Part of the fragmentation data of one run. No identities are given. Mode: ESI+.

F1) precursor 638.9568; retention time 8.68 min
peak_mz intensity
117.0902 20
140.9121 12
147.1144 15
151.0195 13
162.0534 13
175.1376 18
186.1255 14
215.1514 18
233.1693 13
313.1920 21
325.2661 12
331.2081 17
350.2675 14
356.8990 13
389.2503 19
393.0866 16
429.3084 13
451.1122 17
467.2090 14
505.3368 19
525.1733 24
581.1126 14
581.2402 99
582.2494 17
583.2499 17
600.2784 14
636.3871 14
637.2993 100

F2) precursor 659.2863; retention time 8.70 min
peak_mz intensity
80.9477 13
117.0901 14
136.0626 10
149.0616 10
149.0932 12
175.1348 10
294.8884 10
325.1920 11
327.0876 11
348.8700 10
381.3271 11
384.7820 11
385.1837 13
396.8940 10
402.0552 10
421.1932 14
424.4370 13
446.2525 12
495.2667 53
505.7326 10
537.3768 10
547.4093 10
551.3226 36
607.3889 25
639.3062 10
644.2668 10
657.4833 10
659.2838 100

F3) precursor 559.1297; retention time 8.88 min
peak_mz intensity
107.0874 9
115.0361 10
132.9891 8
149.0421 7
153.1226 7
159.9670 7
175.1320 8
181.1548 8
184.8876 7
212.0916 8
217.1853 7
220.8923 8
223.0676 14
227.2093 7
228.1992 7
231.1637 8
312.1755 7
336.9249 8
345.2293 7
359.0836 7
393.0850 9
416.3176 7
446.7057 7
449.3735 8
465.3323 8
466.3020 7
557.4051 7
559.1317 100

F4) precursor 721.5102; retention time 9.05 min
peak_mz intensity
85.1029 19
124.0174 17
133.0812 14
166.8795 16
175.1037 13
184.0754 13
184.8908 24
244.8474 15
261.1516 16
323.2920 12
339.3019 15
435.1737 15
495.2692 16
525.1033 12
546.2948 14
551.3245 25
553.0154 15
569.5837 16
577.5199 47
578.5292 31
579.5371 20
601.9510 15
665.1170 17
680.4567 14
685.4389 100
686.4332 15
718.4501 28
719.4559 15

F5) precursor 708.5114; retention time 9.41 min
peak_mz intensity
117.0921 13
157.1161 11
166.0890 11
175.0347 13
184.8878 10
252.9946 11
284.8130 11
393.3491 11
404.7419 12
436.8784 12
495.2667 81
496.2656 13
497.2738 14
545.3828 11
551.3254 87
552.3380 55
553.3282 16
563.5254 16
577.5236 11
607.3335 12
607.3914 100
608.3959 44
609.4119 13
663.4518 48
664.4516 30
665.4579 15
705.4305 15
706.5132 11

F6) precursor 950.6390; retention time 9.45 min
peak_mz intensity
186.1223 6
254.8320 7
275.9194 7
283.1783 6
286.1231 9
286.1784 66
287.1853 19
288.1959 100
288.9580 6
289.1988 22
290.2198 10
291.2299 6
291.3351 6
366.0980 8
368.9868 6
390.2015 8
448.2956 7
452.2650 6
499.0000 8
525.8310 6
539.4015 8
614.7415 7
641.4087 7
670.5762 7
685.4250 6
712.8049 6
731.9105 7
831.8998 6

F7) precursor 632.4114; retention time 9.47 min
peak_mz intensity
87.0417 15
107.0478 15
135.0764 12
138.0616 12
159.0431 17
176.0619 14
184.8929 12
211.0939 12
216.1319 13
225.8837 13
226.9486 13
244.1281 17
251.0893 14
266.1396 15
287.2032 14
291.1245 13
293.1744 31
302.0244 13
331.2312 12
404.2021 14
417.2546 12
447.2562 16
515.4660 14
572.3850 21
573.3959 14
630.1254 13
630.3935 21
632.4142 100

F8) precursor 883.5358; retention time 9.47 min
peak_mz intensity
117.1071 13
121.0245 11
184.0748 13
194.9962 11
216.1289 10
219.0937 11
223.1256 15
233.1810 16
335.8237 11
415.1785 10
416.1796 11
457.3690 10
471.2454 12
518.2952 10
546.3580 13
550.4873 10
559.7610 12
582.2621 13
583.8798 10
620.3083 19
641.4031 14
648.4304 10
685.4380 24
686.4569 15
778.6591 11
788.4584 11
814.1970 10
883.5311 100

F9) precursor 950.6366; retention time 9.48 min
peak_mz intensity
112.0789 9
122.0963 4
142.1203 7
200.9031 4
277.7814 5
285.3567 4
286.1782 67
286.2271 6
287.1849 13
288.1948 100
289.1953 26
290.1620 6
290.2027 10
291.1313 7
311.9753 4
376.9681 5
452.1716 5
506.8995 7
576.8351 5
619.3284 5
632.4129 5
648.5063 5
753.4439 6
763.9901 6
829.6244 4
883.5294 5
883.5888 5
884.5067 6

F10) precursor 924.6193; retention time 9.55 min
peak_mz intensity
87.0392 2
188.0784 3
197.8020 2
258.1503 3
260.1645 100
261.1685 19
261.3118 2
262.1718 4
263.1758 3
290.9657 2
339.1513 2
551.3563 2
922.0135 17
923.0109 6

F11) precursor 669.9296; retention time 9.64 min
peak_mz intensity
87.0455 40
132.0976 20
145.0936 28
175.1335 21
188.1403 26
200.1237 27
201.1092 20
203.1263 45
203.1555 19
227.1300 19
229.1407 23
233.1748 23
255.1624 21
258.1468 19
261.1635 27
267.1281 21
309.2187 18
331.1305 19
333.8273 24
365.7220 33
371.1632 20
373.1766 19
430.1779 20
460.3848 19
484.3708 28
551.1929 23
666.9717 19
669.9330 100

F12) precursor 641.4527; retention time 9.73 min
peak_mz intensity
104.1085 9
162.9221 9
171.0104 10
211.1053 9
216.1434 10
218.1295 10
223.0958 9
234.1430 16
260.1311 13
278.1369 15
280.1534 26
298.1690 16
302.2054 15
317.1877 13
343.2005 10
352.8013 9
365.1966 9
411.2758 11
477.3154 100
478.3261 15
527.2535 9
584.3809 19
584.4944 10
586.1104 9
586.3977 10
639.4276 21
639.4712 10
641.4509 46

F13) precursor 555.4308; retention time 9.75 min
peak_mz intensity
107.0507 18
121.0668 19
147.1140 17
149.0710 17
150.9115 17
163.1098 24
181.1195 25
188.1070 25
190.1204 57
208.1316 34
209.1179 28
218.1148 22
229.2391 18
234.1091 43
236.1265 100
237.1265 35
252.1221 48
254.1385 59
272.1593 18
274.1090 20
303.1601 47
304.1577 19
386.2285 20
391.2794 65
392.2862 27
446.2422 47
498.3491 53
553.3390 17

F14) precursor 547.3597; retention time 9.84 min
peak_mz intensity
80.9245 8
86.1051 7
107.0829 11
137.1314 7
143.0319 8
145.0479 7
146.1417 8
157.0841 100
158.0881 22
159.0207 8
188.0583 9
189.0204 13
197.0979 10
259.2334 11
295.3083 7
301.1400 57
302.1490 7
353.9940 7
361.1588 10
381.2727 12
409.2861 7
413.2653 58
414.2673 13
470.9716 8
508.4767 7
544.3624 7
544.4426 7
545.3797 7

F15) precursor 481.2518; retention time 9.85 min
peak_mz intensity
137.1290 12
149.0215 28
184.8904 14
189.0146 9
198.0807 5
229.8510 6
243.0707 12
256.2080 13
283.2687 17
301.1400 14
332.2091 10
340.1585 6
377.3970 14
408.7233 7
413.2666 100
414.0860 6
414.2742 11
416.8616 6
421.2362 17
431.2750 12
478.4081 7
479.3695 10
479.4218 9
479.4871 7
479.5567 11

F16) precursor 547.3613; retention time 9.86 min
peak_mz intensity
153.1227 7
156.0540 7
157.0842 100
157.1072 9
158.0845 6
159.0859 7
163.1483 8
176.0594 8
176.1544 7
184.8850 12
252.1607 7
260.1752 6
267.1863 6
278.1364 7
301.1402 13
321.2107 7
325.8671 6
362.8949 6
371.6992 7
390.2606 7
405.7987 7
413.2647 64
414.2670 19
436.1892 9
479.3347 7
506.9940 6
544.4504 7
545.3761 11

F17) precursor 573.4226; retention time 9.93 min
peak_mz intensity
137.1384 8
139.0141 8
157.0838 8
175.0007 8
177.0890 9
179.0686 8
195.0695 8
203.1100 9
213.0802 8
218.9292 10
247.1074 12
248.0979 29
248.1308 18
249.1472 9
261.1767 9
272.1811 9
331.2296 16
349.1649 8
359.2297 8
360.2123 12
400.2450 11
413.2745 9
460.2628 16
461.2614 14
461.2983 51
462.2898 11
466.3969 8
573.4218 100

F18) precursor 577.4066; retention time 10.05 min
peak_mz intensity
113.1486 9
184.8885 16
198.0927 10
211.1288 10
220.1456 10
237.1466 29
249.1017 9
253.1466 10
256.9786 9
269.1461 9
290.8332 9
325.2493 10
363.2495 37
371.8104 9
381.2683 11
382.2747 8
407.2741 68
408.2792 21
429.2174 8
458.5393 10
467.2458 9
483.5176 9
521.3052 9
559.4183 8
574.4366 11
575.2888 12
575.4104 26
577.4057 100

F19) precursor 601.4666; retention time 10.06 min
peak_mz intensity
172.1120 9
192.1008 7
198.0759 8
211.0768 7
211.1346 7
213.1440 7
218.9674 7
233.1114 12
256.1189 8
259.1307 13
260.1752 10
261.1734 7
270.8741 9
283.0312 11
284.8099 12
302.1352 9
323.2018 9
329.2374 9
352.8002 7
355.0795 10
385.9019 7
420.8935 9
421.2443 7
429.2617 8
434.2911 9
436.3096 7
501.2852 10
601.4634 100

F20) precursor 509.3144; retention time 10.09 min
peak_mz intensity
90.9736 36
118.0902 50
127.0372 49
127.1492 34
133.0831 34
169.1931 33
176.1015 33
177.1107 39
177.1292 44
181.0879 41
184.9119 36
252.9599 39
262.9239 47
268.8166 32
280.3153 45
283.2661 47
339.9750 38
382.3329 41
421.3175 57
435.6992 37
457.2842 100
469.3696 34
486.3146 34
506.4791 32
506.5417 41
507.3179 56
507.3832 36
509.3116 61

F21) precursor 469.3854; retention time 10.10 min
peak_mz intensity
137.1522 2
159.0682 2
162.9017 2
176.0646 2
179.2042 2
184.8947 3
185.0958 2
195.0852 3
199.1236 2
212.0916 2
212.2422 3
269.1329 3
269.2242 2
297.0975 2
305.8402 2
313.2267 3
323.1802 2
330.1179 2
355.1917 2
377.8140 2
387.6727 4
411.1863 2
412.3965 3
427.3154 4
429.3036 2
445.8239 2
447.3321 2
469.3857 100

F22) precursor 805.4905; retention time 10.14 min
peak_mz intensity
149.0593 15
166.1225 10
203.0945 9
205.1237 14
258.1688 8
267.1262 10
326.8721 9
390.2098 9
415.1754 90
416.1804 45
417.1851 12
438.6675 11
471.2346 62
472.2450 19
476.2846 10
527.3063 100
528.3091 22
563.2220 14
564.2219 18
569.3029 11
581.2383 15
582.2439 16
619.2878 13
620.2880 23
675.5227 10
708.5130 9
731.4191 30
802.5829 10

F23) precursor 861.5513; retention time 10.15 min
peak_mz intensity
203.1059 14
267.1211 10
415.1763 63
416.1800 24
417.1801 10
471.2377 100
472.2408 30
473.2415 15
527.3021 96
528.3008 27
529.3139 17
563.2266 19
564.2260 14
581.2353 47
583.3593 12
619.2896 34
620.2950 16
637.2969 39
638.3087 10
639.2951 10
675.3532 30
676.3576 15
731.4083 21
732.4188 18
749.4153 11
787.4937 11
843.5247 14
861.5530 26

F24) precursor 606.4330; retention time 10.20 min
peak_mz intensity
87.0466 10
148.0755 10
153.0859 12
161.1032 11
188.1075 11
217.1253 11
225.0722 14
230.1483 11
231.1912 16
252.1514 11
263.1284 13
276.1583 27
279.7933 11
285.8140 11
304.1472 21
322.1644 100
323.1638 12
389.1776 10
389.2796 10
433.2550 10
434.2931 10
465.3501 10
487.3634 11
493.2738 14
546.4332 10
551.3187 11
603.4096 13
604.4188 29

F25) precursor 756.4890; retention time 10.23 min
peak_mz intensity
87.0424 18
88.0546 19
115.0787 20
177.1212 17
200.1217 59
203.1243 81
205.1375 19
229.1398 58
233.1749 19
234.1777 17
247.1131 17
258.1651 33
260.1577 26
261.1679 52
316.2016 22
319.2005 19
324.9729 18
330.7247 19
338.2030 17
352.8911 23
394.7419 20
594.9944 19
598.3936 20
638.9283 18
649.4127 17
692.5195 17
754.5263 40
756.4942 100

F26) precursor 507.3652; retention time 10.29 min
peak_mz intensity
111.9066 11
139.0400 10
174.9456 11
176.0676 12
177.1163 12
229.0954 12
237.1006 10
242.8479 13
282.2795 12
283.1115 11
297.2042 13
303.1003 12
315.1546 11
321.2034 22
323.1235 10
346.7866 11
386.0116 14
393.2311 10
395.2385 10
455.3485 10
462.3747 10
463.3070 15
467.2176 11
487.3241 10
504.2889 12
505.2921 10
505.3477 25
507.3628 100

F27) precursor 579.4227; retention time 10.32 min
peak_mz intensity
81.0693 14
111.0753 14
149.0204 14
151.1293 14
174.0211 17
181.9424 14
186.8879 15
208.1412 14
211.1292 20
231.0853 14
262.8724 14
270.2430 14
292.1433 15
298.1746 16
356.9737 14
363.2460 21
381.2592 46
382.2681 19
383.2743 14
391.2815 35
409.2903 65
410.2961 15
411.2940 18
441.2942 14
539.3185 15
576.8939 13
577.4042 37
579.4255 100

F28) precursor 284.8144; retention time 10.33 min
peak_mz intensity
58.9411 8
104.0542 12
119.0687 7
126.1560 9
129.0571 8
130.0642 15
134.0596 10
144.0847 11
146.0586 36
147.0668 14
154.0712 12
158.1045 9
162.0532 9
175.0617 100
176.0701 11
176.2230 9
176.8596 9
181.0987 8
186.0545 95
187.0619 10
188.0695 43
189.0738 9
192.8678 8
198.0927 10
200.0713 26
202.0843 34
230.1887 10
283.2386 8

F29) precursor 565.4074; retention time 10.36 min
peak_mz intensity
54.0825 10
105.0684 8
123.8977 8
137.0966 7
148.0393 7
210.9471 6
211.1311 6
227.1078 7
282.2781 15
299.3065 11
310.3091 11
310.3205 14
311.3210 8
327.3341 13
328.3362 8
349.2324 13
363.1679 9
377.2664 37
378.2648 21
381.2615 28
381.3080 7
382.2634 12
405.3038 7
432.1883 9
481.0558 6
562.3322 14
563.4698 9
565.4080 100

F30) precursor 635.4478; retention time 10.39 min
peak_mz intensity
109.1002 11
157.0840 11
158.9632 11
163.1586 14
175.0350 13
200.8613 11
225.0991 11
226.9401 13
233.1329 13
260.1627 13
283.2556 11
326.7931 12
351.1650 13
363.1662 17
384.4197 11
397.9207 11
408.2134 12
419.2412 17
445.4050 12
503.2237 13
521.3105 14
522.3137 25
523.3317 13
565.4061 14
566.4203 13
632.3864 11
633.4320 16
635.4518 100

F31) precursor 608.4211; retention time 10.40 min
peak_mz intensity
151.0781 25
161.0755 23
171.1018 21
179.0981 21
207.0615 30
225.0784 45
226.0793 23
227.0905 47
245.1457 22
281.1451 26
283.2803 25
302.2599 23
310.3166 36
322.1666 21
327.3360 22
329.0141 23
337.1554 22
337.9370 21
346.7829 22
383.1825 26
400.7173 23
436.7088 22
546.3777 31
547.3882 24
605.0170 23
605.4069 42
606.4059 70
608.4230 100

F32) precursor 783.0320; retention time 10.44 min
peak_mz intensity
86.0976 34
87.0434 90
124.0882 38
160.1103 37
181.9904 38
200.1217 84
224.1660 34
229.1374 100
233.1736 32
258.1616 39
261.1705 33
287.1863 43
291.2466 33
311.0384 36
316.2029 43
317.7141 42
318.8170 32
400.7284 32
402.7228 33
404.0541 37
548.7183 32
663.4548 81
664.4578 53
744.8361 36
756.5026 33
772.5856 33
779.5182 36
780.5113 46

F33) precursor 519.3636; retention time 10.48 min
peak_mz intensity
85.0200 13
94.9233 14
162.9044 11
190.9002 14
196.1387 13
207.1726 14
216.9332 13
225.1850 14
226.9545 15
251.1638 15
252.0499 12
274.1783 11
277.2183 11
288.1776 11
322.2693 16
351.1566 11
354.1656 13
363.1648 13
407.2397 24
408.2409 28
462.3564 12
496.3474 17
501.4047 12
516.3734 14
517.3168 16
517.3709 34
517.4583 11
519.3627 100

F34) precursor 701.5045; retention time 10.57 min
peak_mz intensity
87.0465 19
132.1011 20
153.1259 13
157.1217 29
168.0417 12
176.0646 11
186.1195 11
224.9824 11
240.0304 15
336.9322 11
368.7767 13
377.2655 11
389.2776 18
431.2416 12
459.3137 29
460.3286 19
487.3107 14
546.3860 11
589.3741 10
590.3825 12
598.9485 13
633.4384 11
646.4427 10
698.4450 18
698.9538 15
699.4462 12
699.9804 10
701.5064 100

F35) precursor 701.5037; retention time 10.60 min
peak_mz intensity
87.0463 10
119.0848 11
120.1053 10
175.1316 10
190.0667 11
204.9834 9
216.9241 14
231.1967 11
234.1286 11
236.1588 10
258.8166 10
266.8996 10
285.8230 12
313.2118 10
342.8612 10
352.8086 10
459.3064 12
461.3133 11
494.8109 10
529.3591 10
567.5707 10
589.3751 14
665.2004 12
678.1939 10
698.4471 27
698.9409 32
699.4415 18
701.5029 100

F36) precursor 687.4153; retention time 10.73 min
peak_mz intensity
87.0522 13
115.0854 17
140.0686 13
157.1174 22
189.1615 14
194.0789 14
198.9893 17
200.1181 15
204.1030 13
210.0760 19
286.9715 16
291.1251 19
335.2199 13
353.2355 15
356.9253 19
380.2722 16
382.2169 13
382.8506 14
519.4148 20
543.8111 13
553.2671 16
616.5030 20
617.5174 16
621.4490 18
684.4579 20
685.4406 49
685.5680 14
687.4153 100

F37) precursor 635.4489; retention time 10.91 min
peak_mz intensity
176.0659 5
179.0952 6
183.1457 5
200.9512 6
211.0768 6
226.9481 13
241.0758 5
254.8765 5
298.0222 5
313.0334 5
336.1119 5
341.0097 6
363.8575 6
371.2395 6
377.3469 6
412.1869 5
445.2242 5
448.2410 6
499.3911 5
521.3092 41
522.3205 8
523.3240 12
524.3268 8
580.3791 5
633.3388 5
633.4308 52
633.5301 7
635.4527 100

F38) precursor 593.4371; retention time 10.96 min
peak_mz intensity
90.9772 12
137.1264 12
144.9375 12
145.9853 10
195.1016 11
212.0885 11
274.1223 14
301.0058 15
310.3113 17
320.9537 12
337.1106 10
377.2608 20
381.2628 14
405.2961 63
409.2911 23
459.3434 10
466.8597 11
477.3165 11
479.2859 10
509.9830 10
532.4103 10
553.4291 10
575.5701 11
578.4782 11
591.3959 20
591.4150 16
591.4322 25
593.4365 100

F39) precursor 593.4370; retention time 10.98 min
peak_mz intensity
147.0634 17
160.0348 15
175.0320 17
184.8896 17
185.0929 16
206.8895 17
211.1220 16
212.0885 18
226.9495 16
235.1643 16
263.1235 15
310.3010 18
371.0207 16
377.2671 21
378.2677 18
381.2543 39
405.2967 50
405.3362 17
406.2937 20
409.2900 34
410.2916 16
442.4092 22
505.2178 17
557.5055 15
590.0490 20
590.3823 17
591.4214 29
593.4359 100

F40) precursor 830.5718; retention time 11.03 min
peak_mz intensity
87.0417 33
131.0726 15
158.9679 14
176.0646 14
226.9462 12
227.9530 12
236.9910 12
284.8063 12
298.0233 12
352.1783 13
362.9261 17
392.8407 14
476.3055 16
504.4142 16
525.1381 13
566.0482 12
572.1087 16
589.9963 13
593.4538 14
612.1366 13
631.3986 15
660.9073 13
693.0301 14
761.5038 14
770.3276 17
788.3022 13
828.5594 19
830.5742 100

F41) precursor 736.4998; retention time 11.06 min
peak_mz intensity
120.9655 36
131.0499 27
146.0623 25
162.9945 24
175.0505 36
175.1347 30
176.0646 53
195.0003 30
210.1160 36
239.0883 71
246.9789 27
255.0953 28
257.1018 35
272.1186 27
282.9207 31
339.0775 29
373.1837 25
429.2706 28
449.2260 28
472.9059 27
623.4614 32
676.5192 27
732.4401 38
733.4785 65
733.6106 30
734.0118 47
734.4997 72
736.5039 100

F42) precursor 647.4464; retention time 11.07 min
peak_mz intensity
149.0587 11
175.0401 8
176.1066 18
190.1219 12
193.0507 16
211.0598 39
216.9226 9
229.0689 32
245.1187 15
276.1559 8
286.1434 15
287.1451 8
304.1532 17
322.1655 16
350.1655 13
363.1745 11
378.2266 10
406.2238 9
434.2920 13
475.3058 13
490.3518 9
518.3387 10
535.3167 23
536.3185 12
587.4253 23
588.4382 7
589.4247 13
647.4456 100

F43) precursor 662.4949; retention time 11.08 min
peak_mz intensity
90.9764 12
94.0344 9
107.9671 10
163.8674 8
167.1743 8
176.0328 12
193.0412 9
206.9009 8
211.0880 8
226.0360 9
232.9533 9
242.9805 9
260.1556 9
272.9881 10
336.1748 9
337.9946 9
368.9902 9
423.3189 11
437.2147 8
448.3161 8
478.3319 8
485.8452 9
533.3879 9
549.4661 9
550.3704 21
551.3662 11
659.5686 10
662.4951 100

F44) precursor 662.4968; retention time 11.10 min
peak_mz intensity
157.0884 15
158.9619 25
178.1281 12
223.9491 12
226.9536 18
242.2872 13
243.2846 11
273.1822 12
274.8802 11
324.9267 14
333.9904 11
346.7751 11
375.9463 13
405.0061 12
420.3034 11
421.1871 11
430.2805 12
438.2502 14
466.3130 16
492.8598 11
495.2458 14
521.1644 15
551.3625 14
583.2991 11
590.4844 11
617.3763 11
659.4641 12
662.4957 100

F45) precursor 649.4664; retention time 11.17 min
peak_mz intensity
139.0777 3
167.0696 4
169.0850 3
185.0782 3
190.1207 4
195.0642 6
211.0583 6
213.0751 18
214.0773 4
226.9478 4
229.0672 3
231.0888 4
322.1651 4
365.1839 6
378.2597 3
475.2956 4
478.3198 4
535.3274 6
536.3127 3
537.3364 19
537.4852 3
539.3514 3
539.3883 3
587.5527 3
589.4374 12
647.4490 37
647.5537 4
649.4652 100

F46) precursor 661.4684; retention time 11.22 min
peak_mz intensity
90.9759 12
142.1590 13
162.9941 12
175.0356 18
176.0722 14
177.0481 18
195.1305 14
197.0346 14
216.9257 15
224.0810 13
225.0402 14
244.1608 13
244.9816 11
261.9558 11
295.1593 11
295.2549 13
302.9733 13
320.8737 15
337.2112 11
456.9676 11
477.3157 12
490.3232 15
509.2950 12
545.3994 12
549.3370 22
642.5600 12
659.4396 16
661.4690 100

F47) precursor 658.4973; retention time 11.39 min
peak_mz intensity
89.0571 6
161.1303 6
162.0489 5
198.0780 5
212.1228 6
216.1079 6
216.9196 8
217.9676 5
225.0806 11
226.9478 16
249.1510 5
312.0482 5
321.0956 6
344.0326 5
378.7794 5
432.2400 12
434.2440 15
458.0142 6
520.9266 5
544.3582 22
545.3574 15
546.3752 21
547.3727 11
548.3950 5
549.3344 12
594.1787 6
656.4826 62
658.4982 100

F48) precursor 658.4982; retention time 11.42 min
peak_mz intensity
80.9474 4
148.9373 5
176.0626 5
207.0612 4
216.9230 6
217.0793 4
225.0735 12
305.1617 4
322.1277 4
414.2234 5
417.2214 4
432.0169 4
432.2301 7
434.2537 4
488.0376 3
544.3547 19
545.3569 4
546.3746 22
547.3762 8
549.3472 7
601.4351 5
602.4597 3
610.5081 3
621.5056 4
629.3954 3
656.0914 3
656.4819 39
658.4993 100

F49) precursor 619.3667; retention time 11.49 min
peak_mz intensity
133.0857 13
150.8535 15
158.9633 19
162.0560 10
175.0307 12
176.0545 10
181.9561 13
182.9039 14
209.0747 12
211.0887 11
216.9192 15
226.9524 13
259.2050 16
262.0195 11
288.0098 10
294.9264 10
337.9701 11
342.7966 10
437.8980 10
473.3784 11
503.2929 10
550.3303 12
563.4262 14
604.4993 15
616.5762 10
617.4365 11
617.5102 10
619.3646 100

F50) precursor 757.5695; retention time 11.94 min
peak_mz intensity
87.0446 21
117.0899 11
149.9486 9
175.1372 13
216.9245 12
218.9189 10
221.1315 9
224.0678 10
226.9492 23
230.9823 10
250.9654 9
261.1634 9
270.9653 9
285.0007 11
294.9391 11
319.1187 11
342.8176 9
352.8976 9
359.9315 11
431.8153 10
515.3936 11
519.9255 10
534.3112 9
588.0275 12
637.4619 13
654.4985 10
702.4922 12
757.5723 100

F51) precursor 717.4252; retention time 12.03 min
peak_mz intensity
82.9414 13
147.0778 15
151.1168 12
162.8993 13
176.0697 15
195.0072 13
196.8521 12
200.1176 16
211.0909 16
216.9274 18
274.7052 14
276.9039 12
290.2025 12
298.0265 13
300.9851 13
326.8867 14
350.7469 13
358.9364 14
387.0345 15
437.0068 13
442.2313 15
489.0402 13
497.2782 100
498.2800 56
529.0352 15
608.4124 19
661.3565 16
717.4230 25

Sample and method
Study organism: Homo sapiens
Mass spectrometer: maXis
Preparation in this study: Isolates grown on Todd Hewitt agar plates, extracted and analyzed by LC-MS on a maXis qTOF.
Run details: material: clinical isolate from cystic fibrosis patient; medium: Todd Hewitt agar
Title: CF Strains Todd Hewitt Agar
Accession: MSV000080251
